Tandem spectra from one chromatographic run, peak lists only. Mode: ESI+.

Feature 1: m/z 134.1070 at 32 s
* 87.0988 999
* 86.0959 526
* 134.1045 70
* 88.1048 65
* 110.0169 56

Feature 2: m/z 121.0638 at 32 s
* 121.0644 999
* 105.0522 99
* 77.0208 84
* 103.0549 75
* 95.0498 69
* 77.0397 63

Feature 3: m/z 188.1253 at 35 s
* 142.1237 999
* 181.9482 534
* 115.0967 397
* 147.1159 389
* 128.0681 290
* 99.0207 244
* 124.0777 244
* 179.0233 229
* 91.9541 221
* 113.9647 221
* 145.0982 214
* 115.0535 206
* 86.0594 183
* 145.9319 183
* 175.1249 168
* 100.0758 160
* 170.0546 145

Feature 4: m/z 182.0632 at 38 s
* 182.0667 999
* 150.0539 130
* 167.0447 128
* 136.0754 110
* 165.0398 90
* 123.0455 84
* 164.0730 84
* 159.9706 73
* 131.9780 55
* 169.0342 44
* 86.0364 40
* 180.0305 40
* 125.9690 39
* 166.0681 37
* 103.0400 33
* 160.0407 33
* 97.9647 31
* 113.9624 31

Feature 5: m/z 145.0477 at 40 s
* 76.0383 999
* 113.0300 863
* 128.0405 606
* 98.0614 591
* 123.1210 575
* 126.0373 575
* 86.0966 394
* 90.0544 394
* 112.0227 394
* 99.0440 318
* 128.1033 318
* 100.0614 303
* 84.9594 257

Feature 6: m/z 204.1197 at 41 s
* 158.1161 999
* 130.0474 217
* 116.0624 200
* 163.9388 194
* 186.0734 188
* 144.0834 183
* 187.1008 183
* 92.0632 177
* 125.0029 177
* 171.0514 171
* 194.9429 171
* 86.0960 154
* 146.9653 148
* 159.1285 148
* 157.1415 137
* 184.0949 131
* 155.9002 126
* 159.0874 126

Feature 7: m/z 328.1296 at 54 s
* 310.1295 999
* 292.1193 420
* 264.1212 286
* 132.0791 209
* 311.1331 175
* 202.0864 135
* 120.0819 93
* 244.0930 77
* 198.0921 74
* 265.1270 63
* 99.0435 62
* 251.1022 58
* 166.0870 54
* 119.0794 51
* 130.0671 51
* 246.1114 49
* 150.0942 44
* 165.0007 41

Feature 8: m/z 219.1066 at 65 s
* 90.0544 999
* 148.0610 809
* 202.1087 702
* 130.0479 656
* 217.1062 584
* 184.0970 353
* 103.0777 318
* 84.0428 251
* 102.0531 236
* 200.0941 205
* 114.9716 164
* 116.9624 164
* 131.0725 159
* 113.0611 154
* 86.0988 143
* 95.0483 138
* 172.0961 138
* 148.0975 133

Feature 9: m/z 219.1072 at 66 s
* 130.0504 999
* 148.0575 738
* 217.1016 596
* 219.1075 423
* 202.1004 261
* 126.0400 182
* 129.9506 182
* 186.0289 162
* 200.1265 148
* 172.0216 143
* 201.0935 138
* 202.1324 128
* 102.0527 118
* 172.1349 113
* 174.0945 108
* 149.0615 103
* 212.9546 103
* 154.0773 98

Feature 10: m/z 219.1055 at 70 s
* 130.0498 999
* 148.0582 692
* 217.1018 325
* 102.0537 225
* 84.0432 134
* 212.8810 109
* 149.0533 79
* 200.0917 79
* 203.0567 79
* 185.0846 76
* 186.9264 76
* 194.9482 70
* 126.0068 67
* 212.9076 64
* 191.0280 61
* 201.0917 61
* 184.0972 52
* 172.9956 49

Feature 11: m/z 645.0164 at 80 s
* 645.0210 999
* 515.0018 463
* 146.9987 376
* 643.2750 362
* 520.8843 347
* 120.9721 319
* 275.1161 319
* 376.0046 261
* 554.5457 261
* 577.8059 232

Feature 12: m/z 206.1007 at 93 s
* 188.0695 999
* 146.0607 753
* 144.0804 229
* 118.0633 219
* 189.0754 164
* 143.0748 139
* 142.0678 87
* 170.0613 67
* 144.0576 63
* 132.0825 59
* 149.0600 53
* 182.0865 47
* 130.0586 42
* 188.1240 41
* 130.0707 40
* 121.0090 39
* 119.0694 36
* 117.0532 31

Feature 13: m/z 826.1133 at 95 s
* 622.0302 999
* 623.0208 209
* 205.0989 180
* 188.0681 153
* 556.0810 121
* 667.1028 115
* 208.9471 112
* 593.4346 112
* 644.0118 94
* 626.5562 91
* 752.9291 85
* 566.9388 82
* 273.9730 80
* 322.0903 80
* 664.9907 80
* 580.0566 77
* 621.9213 77
* 633.7455 77

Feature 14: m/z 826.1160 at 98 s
* 622.0258 999
* 205.0955 253
* 623.0334 249
* 188.0732 135
* 413.9778 90
* 540.0037 86
* 146.0584 84
* 289.9435 82
* 205.0676 74
* 239.9912 72
* 148.9596 63
* 274.9318 63
* 344.8812 63
* 438.0446 63
* 331.9540 61
* 375.8941 59
* 624.0436 59
* 405.3915 57

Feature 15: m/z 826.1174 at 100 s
* 622.0289 999
* 205.0990 343
* 623.0262 226
* 188.0696 206
* 189.0751 119
* 146.0571 113
* 274.9352 103
* 621.9512 98
* 540.0157 76
* 639.0669 72
* 622.2119 66
* 206.1053 60
* 393.9753 53
* 230.9247 50
* 479.1284 50
* 215.0472 48
* 309.9506 48
* 376.0847 48

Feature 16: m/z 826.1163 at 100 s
* 622.0316 999
* 205.0948 270
* 188.0710 135
* 623.0270 130
* 540.0042 72
* 624.0475 58
* 132.0795 53
* 287.9425 49
* 206.0946 42
* 308.9327 41
* 566.9885 38
* 570.1248 35
* 683.0975 33
* 514.0679 32
* 620.6119 32
* 170.0657 31
* 628.6430 29
* 699.9620 29

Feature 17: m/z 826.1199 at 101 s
* 622.0291 999
* 188.0710 360
* 205.0937 213
* 623.0265 156
* 146.0638 64
* 391.9724 56
* 477.9969 52
* 480.1905 50
* 475.9878 46
* 206.1022 45
* 355.0398 42
* 189.0828 40
* 200.0896 40
* 481.5738 40
* 199.1522 37
* 265.0641 37
* 485.0995 37
* 624.0235 37

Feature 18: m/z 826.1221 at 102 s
* 622.0320 999
* 205.0970 262
* 188.0727 166
* 146.0585 106
* 623.0318 102
* 331.9503 75
* 206.0975 67
* 393.9885 64
* 621.9296 61
* 351.9633 56
* 475.9941 54
* 145.0516 52
* 540.0073 50
* 316.9562 44
* 382.3088 42
* 332.9384 36
* 402.4540 35
* 228.0821 34

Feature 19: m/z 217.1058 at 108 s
* 217.1055 999
* 131.0013 173
* 170.0733 170
* 207.0498 154
* 190.0720 127
* 184.0540 109
* 121.0484 94
* 84.9584 85
* 175.1177 79
* 184.1064 79
* 74.9515 76
* 158.0500 76
* 172.1307 76
* 186.9242 76
* 112.0555 70
* 184.9471 67
* 192.9941 64
* 180.0877 61

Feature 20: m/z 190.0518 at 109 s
* 190.0489 999
* 174.0133 124
* 167.9771 115
* 146.0583 100
* 166.0912 95
* 118.0646 83
* 161.9430 83
* 133.1000 71
* 172.0431 59
* 126.1006 47

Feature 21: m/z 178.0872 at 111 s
* 119.0512 999
* 91.0541 553
* 156.0756 330
* 121.0334 312
* 165.0074 286
* 92.0553 250
* 161.1346 232
* 143.9762 223
* 167.0210 214
* 178.0837 214
* 136.0729 205
* 162.9910 178
* 146.9628 169
* 121.0561 161
* 157.0837 161

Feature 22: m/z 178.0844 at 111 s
* 136.0766 999
* 91.0544 817
* 150.0163 428
* 164.9490 337
* 119.0499 246

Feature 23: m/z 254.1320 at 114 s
* 239.1498 999
* 133.0866 345
* 89.0589 344
* 103.0384 163
* 121.0839 114
* 207.1223 98
* 177.1088 57
* 208.1268 52
* 235.1095 44
* 134.0881 41
* 139.0648 39
* 104.0432 35
* 131.1049 34
* 194.9492 33
* 151.0994 32
* 87.0413 32
* 177.0864 31
* 189.0604 31

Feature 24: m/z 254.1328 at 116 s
* 239.1490 999
* 89.0591 366
* 133.0852 359
* 103.0380 202
* 207.1231 106
* 177.1103 92
* 121.0841 81
* 131.0700 70
* 151.0949 41
* 87.0440 41
* 235.1166 35
* 147.0661 24
* 195.1226 23
* 107.0712 21

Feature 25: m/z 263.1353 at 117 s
* 261.1303 999
* 263.1367 437
* 246.1510 39
* 218.1492 21

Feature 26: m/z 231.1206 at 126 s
* 166.1599 999
* 212.1680 811
* 128.1110 660
* 231.1218 660
* 213.1067 641
* 211.9942 603
* 142.0628 547
* 141.0417 528
* 170.9171 509
* 213.1711 509
* 170.0611 490
* 197.1213 490
* 159.0652 471
* 184.1677 453
* 95.0847 434
* 160.0746 434
* 187.0208 434
* 116.0564 396

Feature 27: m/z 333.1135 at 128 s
* 333.1144 999
* 316.1223 187
* 305.1052 163
* 262.9591 139
* 321.8895 139
* 213.1120 129
* 168.9729 126
* 282.8600 119
* 174.1133 116
* 314.1880 112
* 315.1628 112
* 159.0666 109
* 331.1691 109
* 205.1276 105
* 184.0440 102
* 203.0863 102
* 220.9430 102
* 299.0031 102

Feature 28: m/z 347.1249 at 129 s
* 167.0817 999
* 347.1199 453
* 86.0986 165
* 301.1817 146
* 345.1705 137
* 345.1430 125
* 251.0896 95
* 91.0589 88
* 156.0750 88
* 179.1175 81
* 198.0968 77
* 181.0530 74
* 278.0972 74
* 151.0585 70
* 241.8422 70
* 117.0969 67
* 241.0273 67
* 274.1154 67

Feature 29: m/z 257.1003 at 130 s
* 257.0979 999
* 84.0824 100
* 240.1524 92
* 178.0387 67
* 123.0409 52
* 139.0844 52
* 243.0735 52
* 255.1223 52
* 140.0313 51
* 133.0869 49
* 89.0625 47
* 175.1030 45
* 194.0866 45
* 244.1699 45
* 114.9543 42
* 221.1233 42
* 112.1089 40
* 166.0871 40

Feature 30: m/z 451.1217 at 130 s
* 451.1161 999
* 331.1694 196
* 448.1802 170
* 449.1544 157
* 400.2193 147
* 101.1054 131
* 287.2732 131
* 117.0732 127
* 138.0885 121
* 172.1189 121
* 157.0546 118
* 163.0063 118
* 225.0793 118
* 287.1789 118
* 311.1899 114
* 279.0690 111
* 403.1617 111
* 424.1819 111

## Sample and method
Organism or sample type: Homo sapiens
MS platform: maXis impact HD
Preparation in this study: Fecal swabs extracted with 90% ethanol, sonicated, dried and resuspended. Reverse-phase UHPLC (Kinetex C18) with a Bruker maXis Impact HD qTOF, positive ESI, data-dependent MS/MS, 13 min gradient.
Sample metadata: method: reverse-phase C18 LC-MS, maXis Impact HD qTOF; extract: 90% ethanol-water; material: stool (fecal swab)
Study: American Gut Phase 1 - Metabolomics
Tags: human, stool, fecal, metabolome
